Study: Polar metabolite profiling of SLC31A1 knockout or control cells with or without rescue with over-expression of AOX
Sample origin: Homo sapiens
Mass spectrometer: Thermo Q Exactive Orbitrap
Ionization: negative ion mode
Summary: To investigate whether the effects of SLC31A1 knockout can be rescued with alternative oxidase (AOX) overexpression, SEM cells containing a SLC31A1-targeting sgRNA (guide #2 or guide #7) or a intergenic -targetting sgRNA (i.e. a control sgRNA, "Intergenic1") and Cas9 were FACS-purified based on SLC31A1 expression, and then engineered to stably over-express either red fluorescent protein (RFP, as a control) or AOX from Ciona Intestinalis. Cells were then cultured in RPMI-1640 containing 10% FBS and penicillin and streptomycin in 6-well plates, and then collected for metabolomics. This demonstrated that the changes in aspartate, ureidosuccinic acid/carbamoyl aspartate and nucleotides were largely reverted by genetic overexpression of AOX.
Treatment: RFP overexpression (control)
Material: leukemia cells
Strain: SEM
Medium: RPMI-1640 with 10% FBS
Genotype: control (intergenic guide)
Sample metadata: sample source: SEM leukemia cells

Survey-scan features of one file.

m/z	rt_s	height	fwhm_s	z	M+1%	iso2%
226.018	721	2.4e5	34	-	-	-
604.071	721	1.4e5	9	1	12	-
357.047	721	1.3e5	23	-	-	-
491.105	721	9.3e4	41	-	-	-
495.080	721	7.7e4	17	-	-	-
482.980	721	7.7e4	15	-	-	-
553.106	721	7.6e4	28	-	-	-
297.083	721	6.6e4	14	-	-	-
539.126	721	6.4e4	28	-	-	-
257.982	723	1.7e5	4	-	-	-
154.048	723	1.6e5	11	-	-	-
98.967	723	1.3e5	167	-	-	-
274.057	723	9.8e4	10	-	-	-
150.002	723	8.1e4	12	-	-	-
481.978	724	5.6e5	19	-	-	-
212.003	724	3.1e5	82	-	-	-
251.470	724	1.1e5	5	-	-	-
171.030	724	7.5e4	23	-	-	-
114.056	724	7.4e4	9	-	-	-
171.988	724	7.0e4	12	-	-	-
185.155	724	6.5e4	18	-	-	-
380.053	726	9.5e5	18	-	-	-
469.084	726	2.4e5	24	-	-	-
449.094	726	1.2e5	33	-	-	-
383.054	726	1.0e5	8	-	-	-
142.015	726	7.0e4	96	-	-	-
169.992	728	1.1e6	168	-	-	-
197.997	728	2.7e5	15	-	-	-
263.041	728	2.0e5	26	1	15	-
197.912	728	1.1e5	11	-	-	-
289.057	728	8.1e4	16	-	-	-
382.052	729	4.6e5	18	-	-	-
247.046	729	1.3e5	17	1	7	-
71.014	729	1.2e5	6	-	-	-
219.051	729	1.1e5	29	-	-	-
193.036	729	9.0e4	38	-	-	-
493.065	729	8.1e4	12	-	-	-
237.025	730	2.0e5	14	-	-	-
362.042	730	1.9e5	22	-	-	-
461.058	731	8.6e5	16	1	21	-
257.031	731	3.5e5	17	1	13	-
304.079	731	1.0e5	9	-	-	-
257.982	731	9.8e4	6	-	-	-
185.119	731	7.2e4	94	-	-	-
287.041	732	1.7e5	18	-	-	-
385.063	732	9.0e4	31	-	-	-
559.098	732	8.6e4	14	1	19	-
175.017	732	7.4e4	9	-	-	-
487.073	732	6.9e4	14	-	-	-
339.058	734	8.5e5	17	1	13	-
267.072	734	3.0e5	11	1	10	-
153.991	734	1.3e5	6	-	-	-
118.030	734	8.0e4	15	-	-	-
189.021	734	6.9e4	14	-	-	-
288.036	735	6.9e4	17	-	-	-
363.038	735	9.6e5	22	1	13	-
259.046	735	6.3e5	22	-	-	-
291.036	735	3.1e5	56	-	-	-
421.044	735	2.7e5	11	-	-	-
535.094	735	9.0e4	30	-	-	-
420.048	735	8.8e4	14	-	-	-
441.069	735	6.7e4	12	-	-	-
355.052	735	6.6e4	17	-	-	-
257.982	737	1.4e6	3	-	-	-
306.986	737	9.6e5	4	1	8	-
259.985	737	1.9e5	5	-	-	-
197.978	737	1.4e5	20	-	-	-
345.047	737	7.8e4	34	-	-	-
377.053	737	7.5e4	17	-	-	-
249.062	737	6.8e4	17	-	-	-
307.031	738	5.5e5	11	1	9	-
378.049	738	2.4e5	26	1	33	-
175.017	738	9.2e4	20	-	-	-
175.031	738	7.4e4	12	-	-	-
379.033	738	6.5e4	6	-	-	-
99.009	740	5.7e5	225	-	-	-
449.058	740	2.4e5	46	-	-	-
497.079	740	8.9e4	91	-	-	-
170.995	740	8.2e4	43	-	-	-
251.041	740	7.5e4	20	-	-	-
507.101	741	8.2e4	52	-	-	-
257.982	743	3.4e5	3	-	-	-
317.052	743	8.8e4	29	-	-	-
249.025	743	2.0e5	12	1	5	-
141.019	743	1.9e5	35	-	-	-
431.048	743	1.8e5	20	-	-	-
403.053	743	1.4e5	23	-	-	-
611.114	743	8.4e4	18	-	-	-
509.079	743	7.3e4	34	-	-	-
129.031	743	6.7e4	350	-	-	-
508.106	744	6.8e4	11	-	-	-
383.047	744	2.9e5	25	1	16	-
405.068	744	1.7e5	57	-	-	-
154.003	744	9.2e4	12	-	-	-
451.074	746	3.1e5	54	-	-	-
198.004	746	4.3e5	69	1	11	-
533.079	746	1.4e5	43	-	-	-
341.016	746	6.8e4	16	-	-	-
391.053	747	1.4e5	51	-	-	-
487.096	748	7.0e4	23	-	-	-
87.009	749	5.7e5	169	-	-	-
312.037	749	3.6e5	15	1	13	-
371.026	749	2.2e5	17	1	17	-
379.033	750	9.6e4	6	-	-	-
216.015	751	5.2e5	25	1	7	-
172.025	751	2.0e5	26	-	-	-
565.106	751	1.3e5	57	-	-	-
261.025	752	4.5e5	32	1	10	-
427.054	752	2.1e5	23	-	-	-
137.036	752	1.2e5	380	-	-	-
452.077	752	7.2e4	45	-	-	-
339.047	754	1.7e5	17	-	-	-
387.058	755	2.5e5	23	1	16	-
353.037	756	2.8e5	15	1	15	-
361.042	757	4.6e5	19	-	-	-
309.047	757	1.5e5	27	-	-	-
381.032	757	1.4e5	18	-	-	-
495.080	757	7.0e4	15	-	-	-
516.093	758	7.1e4	27	-	-	-
154.004	758	7.3e4	32	-	-	-
235.046	758	6.9e4	28	-	-	-
515.090	760	3.6e5	32	-	-	-
579.029	760	1.4e5	12	1	19	-
231.051	760	1.4e5	20	-	-	-
567.123	760	8.7e4	20	-	-	-
505.063	760	8.4e4	10	-	-	-
477.070	760	8.0e4	14	-	-	-
285.026	761	1.5e5	22	-	-	-
185.009	761	1.4e5	25	-	-	-
187.966	761	1.3e5	14	-	-	-
166.999	761	8.6e4	17	-	-	-
241.036	761	8.4e4	15	-	-	-
369.009	763	1.3e5	14	-	-	-
303.036	763	3.1e5	28	1	14	-
521.984	763	1.4e5	22	-	-	-
347.004	763	7.9e4	19	-	-	-
306.986	764	5.6e5	3	1	12	-
257.982	764	4.3e5	3	1	15	16
162.894	765	1.3e5	39	-	-	-
116.035	765	9.3e4	250	-	-	-
238.870	765	7.0e4	29	-	-	-
345.059	766	7.9e4	12	1	12	-
159.030	766	6.2e5	15	1	8	-
189.041	766	1.1e5	39	-	-	-
240.871	766	9.3e4	42	-	-	-
159.894	766	6.9e4	40	-	-	-
231.015	767	7.9e5	15	-	-	-
245.031	767	2.6e5	20	-	-	-
156.895	768	7.4e4	39	-	-	-
234.872	768	7.1e4	26	-	-	-
187.025	769	2.8e5	19	-	-	-
379.034	771	9.5e4	11	-	-	-
160.893	771	8.6e4	45	-	-	-
518.090	771	7.8e4	17	-	-	-
397.043	771	6.9e4	23	-	-	-
169.014	772	6.5e5	17	1	8	-
477.089	772	9.8e4	19	1	17	-
215.997	772	8.7e4	17	-	-	-
349.042	773	2.4e5	35	-	-	-
219.015	774	2.6e5	26	-	-	-
157.014	774	2.3e5	22	-	-	-
537.104	774	1.7e5	19	-	-	-
139.004	774	1.1e5	42	-	-	-
73.029	775	1.8e5	19	-	-	-
297.047	775	1.1e5	22	1	8	-
581.101	775	9.5e4	37	-	-	-
210.986	777	1.4e5	17	-	-	-
379.015	777	1.2e5	11	-	-	-
124.988	777	9.4e4	15	-	-	-
591.085	777	6.9e4	27	-	-	-
317.016	782	8.1e4	54	-	-	-
292.978	783	1.3e5	22	-	-	-
307.031	783	5.4e5	14	1	11	-
365.037	783	1.7e5	19	-	-	-
659.094	783	1.3e5	14	1	30	-
339.046	783	1.0e5	18	-	-	-
370.956	785	1.1e5	25	-	-	-
72.993	785	1.1e5	48	-	-	-
99.020	785	6.7e4	328	-	-	-
293.052	786	1.3e5	28	1	7	-
148.986	786	8.0e4	22	-	-	-
125.996	786	6.5e4	19	-	-	-
367.053	787	2.5e5	31	-	-	-
128.007	788	2.1e5	20	1	15	-
140.983	788	1.4e5	14	-	-	-
493.063	788	9.5e4	34	-	-	-
319.031	792	5.2e5	24	-	-	-
373.042	795	2.7e5	19	1	14	-
343.031	795	1.0e5	25	-	-	-
419.047	795	4.8e5	22	1	19	-
265.020	797	9.8e4	17	-	-	-
487.073	797	9.8e4	15	1	21	-
320.035	797	7.1e4	19	-	-	-
467.069	798	9.0e4	53	-	-	-
289.020	799	3.8e5	15	-	-	-
257.031	799	2.1e5	26	1	12	-
172.062	799	1.0e5	12	-	-	-
343.049	799	8.1e4	12	-	-	-
635.094	800	8.0e4	12	1	33	-
284.041	800	7.5e4	12	-	-	-
